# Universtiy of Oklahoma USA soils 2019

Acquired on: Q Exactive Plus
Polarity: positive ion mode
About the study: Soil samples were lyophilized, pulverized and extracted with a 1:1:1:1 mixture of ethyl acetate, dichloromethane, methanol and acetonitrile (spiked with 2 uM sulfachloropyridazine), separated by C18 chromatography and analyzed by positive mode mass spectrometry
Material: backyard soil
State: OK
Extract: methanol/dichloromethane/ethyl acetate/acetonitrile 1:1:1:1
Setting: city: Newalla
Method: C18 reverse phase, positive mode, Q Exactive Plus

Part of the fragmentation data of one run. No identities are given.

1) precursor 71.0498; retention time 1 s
strong (>30%): 71.0497
medium (5-30%): 53.0393
weak (<5%): 52.8351 62.4399

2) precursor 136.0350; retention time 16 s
strong (>30%): 113.0191 122.0193
medium (5-30%): 91.0546 97.0080 99.0035 136.0349
weak (<5%): 78.9973 94.0655 104.0089 111.0234 118.0652

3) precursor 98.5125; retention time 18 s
strong (>30%): 56.9655
medium (5-30%): 87.0045
weak (<5%): 72.9375 77.9993

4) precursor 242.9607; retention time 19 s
strong (>30%): 201.9340 203.9314 210.9391
medium (5-30%): 84.9603 194.9261 212.9362 219.9444
weak (<5%): 101.9501 102.9708 178.9979 232.9379

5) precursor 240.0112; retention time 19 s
strong (>30%): 84.9601
medium (5-30%): 102.9706 174.9846 184.9698 188.9735 198.9853 205.9387 214.9442 216.9502 216.9685 234.9620
weak (<5%): 56.9655 168.9745 174.9700 226.9235

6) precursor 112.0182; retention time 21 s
strong (>30%): 89.0023 98.0076
medium (5-30%): 56.9655 70.9424 77.0133 86.0183 88.9527
weak (<5%): 70.0657 79.9972 84.0811 88.0049 97.0099

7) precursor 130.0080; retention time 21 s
strong (>30%): 97.0079
medium (5-30%): 78.9975 84.0448 88.9530 120.0237
weak (<5%): 60.9871 74.0242 106.9634 130.0078

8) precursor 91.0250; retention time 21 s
strong (>30%): 56.9655
medium (5-30%): 79.0184 88.0235
weak (<5%): 70.0132

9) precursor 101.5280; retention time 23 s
strong (>30%): 56.9655 79.0183
medium (5-30%): 70.0131 88.0235
weak (<5%): 97.0079

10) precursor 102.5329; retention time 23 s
strong (>30%): 56.9655 79.0184
medium (5-30%): 70.0131 88.0236

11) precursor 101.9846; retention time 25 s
strong (>30%): 56.9655 79.0184
medium (5-30%): 70.0131 88.0235

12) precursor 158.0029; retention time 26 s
strong (>30%): 97.0079 106.9921 125.0025
medium (5-30%): 78.9975 84.9601
weak (<5%): 130.0079 148.0184

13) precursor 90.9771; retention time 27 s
strong (>30%): 56.9655
medium (5-30%): 79.0183 88.0234
weak (<5%): 70.0131

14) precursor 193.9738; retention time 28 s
strong (>30%): 135.0440
medium (5-30%): 58.0658 107.0493

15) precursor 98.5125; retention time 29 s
strong (>30%): 56.9655 87.0044
weak (<5%): 72.9376 77.9992 90.9481 96.0097

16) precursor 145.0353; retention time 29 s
strong (>30%): 122.0192
medium (5-30%): 78.9975 84.9601 97.0078
weak (<5%): 60.9871 104.0087 145.0350

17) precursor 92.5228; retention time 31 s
strong (>30%): 60.9584
medium (5-30%): 72.0097 81.0149 90.0199
weak (<5%): 56.9656

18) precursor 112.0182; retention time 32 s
strong (>30%): 77.0133 89.0023 98.0076
medium (5-30%): 56.9655 68.0081 70.9423 84.0811 86.0183 88.0047
weak (<5%): 61.0403 68.0500 84.0448 88.9528 97.0098 107.0126

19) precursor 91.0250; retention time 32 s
strong (>30%): 56.9655
medium (5-30%): 79.0183 88.0235
weak (<5%): 70.0131

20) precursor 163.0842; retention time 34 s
strong (>30%): 56.9655 84.9601 136.0732 139.9820 140.0298 163.0843
medium (5-30%): 80.9454 97.0078 98.9757 102.9704 116.9663 116.9860 125.0029
weak (<5%): 78.9976 98.9561 116.9973 122.0194 134.9963 135.0073 138.0339

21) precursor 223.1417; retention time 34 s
strong (>30%): 176.9804 199.9965 223.1413
medium (5-30%): 158.9695 181.9857 194.9911
weak (<5%): 98.9756 116.9860 174.9847 186.0900

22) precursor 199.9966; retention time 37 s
strong (>30%): 176.9804 199.9964
medium (5-30%): 98.9756 116.9859 134.9964 181.9857 194.9910
weak (<5%): 128.9507 158.9708 174.9848

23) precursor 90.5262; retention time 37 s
strong (>30%): 61.0290 62.0324
medium (5-30%): 56.9655 63.0332
weak (<5%): 72.0813 79.0184

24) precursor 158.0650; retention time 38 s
strong (>30%): 98.9756 116.9859 134.9963
medium (5-30%): 56.9654
weak (<5%): 61.0290 125.0024 140.0017 153.0069

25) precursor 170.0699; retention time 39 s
strong (>30%): 98.9756 116.9860 134.9964
medium (5-30%): 56.9655 61.0290 84.9601 119.0190 140.0017 158.0123
weak (<5%): 126.0438 153.0069

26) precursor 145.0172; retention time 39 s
strong (>30%): 56.9655 122.0193
medium (5-30%): 78.9975 84.9601 97.0079
weak (<5%): 60.9871 98.9756 104.0088 116.9860 121.9663

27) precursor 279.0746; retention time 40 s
strong (>30%): 84.9601 191.0224
medium (5-30%): 102.9693 120.9789 138.9893 149.0231 173.0116 208.9546 209.0317
weak (<5%): 56.9655 226.9656

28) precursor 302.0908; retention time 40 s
strong (>30%): 84.9601 191.0225
medium (5-30%): 102.9705 173.0117 209.0333
weak (<5%): 120.9809

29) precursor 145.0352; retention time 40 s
strong (>30%): 56.9655 122.0193
medium (5-30%): 78.9975 84.9601 97.0079
weak (<5%): 116.9861 121.9662 145.0349

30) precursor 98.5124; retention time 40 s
strong (>30%): 56.9655 87.0044
medium (5-30%): 77.9992
weak (<5%): 70.0656 71.9523 72.9377 90.9482 96.0095

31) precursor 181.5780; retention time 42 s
strong (>30%): 98.9756 116.9860 134.9964
medium (5-30%): 56.9655 140.0017 158.0123
weak (<5%): 153.0069 176.9804

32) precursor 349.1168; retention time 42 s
strong (>30%): 84.9601 191.0228
medium (5-30%): 102.9706 234.9049 278.8958 302.8884 320.8986
weak (<5%): 72.9123 104.0102 172.8127 209.0337 250.9042 268.9125 290.9058 295.9127

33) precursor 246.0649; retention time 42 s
strong (>30%): 98.9756 116.9860 134.9965 205.0385
medium (5-30%): 56.9655 84.9602 105.0034 106.0041 148.0149 158.0124 174.9846 175.9844 176.0232 176.0463 187.0278 198.9850 199.9855 204.0172 228.0168
weak (<5%): 87.9941 223.0486

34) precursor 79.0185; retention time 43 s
strong (>30%): 56.9655 61.0291
medium (5-30%): 58.5053 63.9984 67.5104 76.5158 79.0219
weak (<5%): 79.0183

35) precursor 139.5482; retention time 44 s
strong (>30%): 98.9756 116.9860 134.9964
medium (5-30%): 56.9655 74.0970

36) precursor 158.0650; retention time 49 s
strong (>30%): 98.9756 116.9860 134.9964
medium (5-30%): 56.9655
weak (<5%): 125.0025 140.0017 153.0069

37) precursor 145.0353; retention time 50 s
strong (>30%): 56.9655 122.0193
medium (5-30%): 78.9975 84.9601 97.0079
weak (<5%): 121.9663

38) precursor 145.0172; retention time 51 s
strong (>30%): 56.9655 122.0193
medium (5-30%): 78.9975 84.9601 97.0079
weak (<5%): 60.9871 104.0088 121.9662

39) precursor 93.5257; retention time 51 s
strong (>30%): 71.0296
medium (5-30%): 62.0244 80.0349
weak (<5%): 56.9655

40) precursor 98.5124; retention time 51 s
strong (>30%): 56.9655 87.0044
weak (<5%): 72.9377 77.9992 96.0097

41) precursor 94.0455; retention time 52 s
strong (>30%): 71.0296
medium (5-30%): 62.0244 80.0349

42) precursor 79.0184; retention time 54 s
strong (>30%): 56.9655
medium (5-30%): 58.5052 61.0291 63.9984 67.5105 76.5157 79.0221
weak (<5%): 79.0182

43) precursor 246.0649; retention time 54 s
strong (>30%): 98.9757 116.9860 134.9964 205.0385
medium (5-30%): 56.9654 84.9601 106.0044 174.9845 175.9838 176.0231 176.0459 187.0277 194.9437 198.9848 199.9854 204.0157 217.9961 223.0491 228.0170
weak (<5%): 72.0732 105.0035 148.0143 158.0127 163.0177 183.9902 204.9280 216.9935

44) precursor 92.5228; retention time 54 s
strong (>30%): 60.9584
medium (5-30%): 63.0333 64.0367 81.0147 90.0201
weak (<5%): 56.9655

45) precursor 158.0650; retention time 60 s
strong (>30%): 98.9756 116.9860 134.9964
medium (5-30%): 56.9655 97.0079 106.9921 125.0025
weak (<5%): 140.0017 153.0069

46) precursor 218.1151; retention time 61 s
strong (>30%): 88.9529 194.9434 218.1149
medium (5-30%): 106.9634 124.9735 139.0177 176.9325 177.0050 195.0152 199.9967
weak (<5%): 60.9584 84.9601 98.9758 116.9861 121.0078 176.9808 212.9536

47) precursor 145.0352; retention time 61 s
strong (>30%): 56.9655 122.0193
medium (5-30%): 78.9976 84.9601 97.0079
weak (<5%): 102.9706 104.0088 121.9662 145.0349

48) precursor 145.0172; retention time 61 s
strong (>30%): 56.9655 122.0193
medium (5-30%): 78.9975 84.9601 97.0079
weak (<5%): 60.9871 104.0088

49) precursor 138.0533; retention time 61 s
strong (>30%): 98.9756 116.9860 134.9964 138.0550
medium (5-30%): 55.9351 56.9655 61.0292 84.9602 110.0602 114.9712 128.9509
weak (<5%): 120.0444

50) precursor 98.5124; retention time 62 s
strong (>30%): 56.9655 87.0044
weak (<5%): 72.9376 77.9993 90.9480 96.0096

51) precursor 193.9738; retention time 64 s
strong (>30%): 135.0440
medium (5-30%): 58.0658 84.9601 107.0494 124.0149 152.0461
weak (<5%): 164.0295
